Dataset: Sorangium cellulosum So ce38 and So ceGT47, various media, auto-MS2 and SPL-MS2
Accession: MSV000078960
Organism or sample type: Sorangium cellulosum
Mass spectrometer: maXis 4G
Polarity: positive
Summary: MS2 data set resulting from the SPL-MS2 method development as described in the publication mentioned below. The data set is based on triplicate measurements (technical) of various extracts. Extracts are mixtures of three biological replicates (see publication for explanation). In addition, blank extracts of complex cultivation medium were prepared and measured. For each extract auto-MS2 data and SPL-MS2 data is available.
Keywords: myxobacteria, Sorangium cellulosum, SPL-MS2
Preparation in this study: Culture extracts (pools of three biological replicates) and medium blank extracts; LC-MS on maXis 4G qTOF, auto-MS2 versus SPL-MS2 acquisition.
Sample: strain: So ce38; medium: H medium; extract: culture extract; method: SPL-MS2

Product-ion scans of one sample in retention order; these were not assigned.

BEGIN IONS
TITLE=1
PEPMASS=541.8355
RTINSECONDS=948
337.2629 100
338.2661 30
200.1300 16
339.2695 5
END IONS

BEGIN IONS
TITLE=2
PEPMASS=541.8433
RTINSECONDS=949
337.2632 100
338.2661 26
200.1314 12
339.2695 4
213.1386 3
205.1976 3
433.1608 3
281.2007 2
495.3264 2
END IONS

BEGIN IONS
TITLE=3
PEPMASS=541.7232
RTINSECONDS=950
337.2633 100
338.2657 27
200.1300 14
339.2704 8
353.2620 5
201.1346 5
239.2370 4
313.2667 4
END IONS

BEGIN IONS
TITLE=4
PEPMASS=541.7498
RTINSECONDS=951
337.2629 100
338.2655 23
200.1318 10
524.8768 7
524.3810 6
331.2835 5
337.3008 5
249.1002 5
353.2633 5
267.1844 5
523.3735 5
525.3806 4
END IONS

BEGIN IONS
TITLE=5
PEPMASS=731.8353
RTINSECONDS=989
588.5323 100
589.5354 46
570.5200 42
591.4957 41
587.5193 37
571.5253 25
285.2578 18
552.5092 17
304.2974 16
569.5090 15
660.5328 14
592.5008 13
364.3177 12
286.2606 11
END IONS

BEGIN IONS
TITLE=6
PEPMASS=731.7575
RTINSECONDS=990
588.5320 100
570.5209 54
587.5211 42
589.5357 38
591.4941 30
285.2579 19
364.3188 19
661.5349 18
569.5099 17
571.5242 16
302.2792 14
590.5414 14
660.5307 13
362.3042 12
END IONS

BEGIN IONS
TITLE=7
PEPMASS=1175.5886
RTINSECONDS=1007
660.5312 100
617.4878 50
661.5341 49
618.4905 20
662.5376 15
619.4936 6
279.2667 5
395.2559 4
663.5395 3
519.5092 3
521.4905 2
END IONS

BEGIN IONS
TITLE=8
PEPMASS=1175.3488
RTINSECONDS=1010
660.5310 100
617.4886 53
661.5336 39
618.4930 23
662.5385 19
279.2686 8
619.4974 5
663.5425 5
396.2603 4
395.2511 4
282.2841 3
297.2787 3
173.0201 3
636.5239 3
END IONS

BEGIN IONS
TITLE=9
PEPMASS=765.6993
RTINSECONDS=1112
765.7005 100
561.5127 16
562.5119 15
622.5095 8
686.5507 6
648.5334 5
729.5450 5
661.4670 5
367.8653 4
623.5068 3
715.5630 3
550.6249 3
563.5092 3
685.4459 3
END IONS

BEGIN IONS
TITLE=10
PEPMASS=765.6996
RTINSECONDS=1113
765.7001 100
561.5096 23
562.5184 11
622.5166 9
660.5325 8
686.5433 8
623.5220 6
648.5307 6
687.5527 5
763.6796 4
688.5483 4
357.3253 4
746.9932 3
681.4832 3
END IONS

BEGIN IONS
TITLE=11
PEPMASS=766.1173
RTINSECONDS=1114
561.5118 100
562.5165 50
660.5309 29
686.5435 18
623.5221 18
648.5304 17
563.5140 16
649.5322 15
357.3261 12
353.2441 11
548.5052 11
559.4862 11
714.5275 11
622.5120 11
END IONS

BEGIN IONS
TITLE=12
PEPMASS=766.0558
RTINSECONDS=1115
561.5110 100
562.5150 49
622.5166 43
661.5308 17
648.5319 16
563.5211 15
623.5211 14
650.5093 14
686.5468 13
715.5767 13
357.3201 12
652.4896 11
660.5339 11
551.6262 10
END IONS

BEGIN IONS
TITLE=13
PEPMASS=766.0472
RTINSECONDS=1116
562.5140 100
561.5121 96
622.5179 47
743.0304 22
687.5446 21
686.5466 20
563.5212 18
636.5235 18
END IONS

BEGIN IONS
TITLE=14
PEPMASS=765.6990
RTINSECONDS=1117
765.6995 100
561.5140 14
623.5138 8
622.5139 8
562.5143 7
660.5276 7
686.5463 6
648.5283 5
266.2580 4
636.5359 4
662.5437 3
714.5361 3
687.5369 3
END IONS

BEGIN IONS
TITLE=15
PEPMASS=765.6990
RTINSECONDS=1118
765.7007 100
561.5117 19
622.5154 12
623.5204 11
686.5435 11
648.5349 10
562.5115 8
563.5195 8
660.5214 7
649.5334 7
700.5264 7
715.5522 5
631.4341 4
687.5559 4
END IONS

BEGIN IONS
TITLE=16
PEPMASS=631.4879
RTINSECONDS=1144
631.4876 100
622.5165 11
623.5252 7
339.2828 5
537.4117 5
599.5005 5
495.3277 5
END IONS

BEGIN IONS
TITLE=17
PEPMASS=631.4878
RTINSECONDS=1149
631.4876 100
337.2723 12
622.5129 8
599.5023 5
616.4886 4
545.4156 4
629.4757 4
END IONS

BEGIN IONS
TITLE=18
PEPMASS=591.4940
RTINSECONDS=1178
591.4932 100
589.5151 4
END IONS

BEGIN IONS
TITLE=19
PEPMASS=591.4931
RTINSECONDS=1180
591.4943 100
232.5277 6
589.5078 5
END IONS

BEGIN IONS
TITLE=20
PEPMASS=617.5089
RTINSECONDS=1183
617.5089 100
615.4976 14
END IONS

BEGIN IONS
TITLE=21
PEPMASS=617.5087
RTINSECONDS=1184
617.5098 100
615.4937 16
END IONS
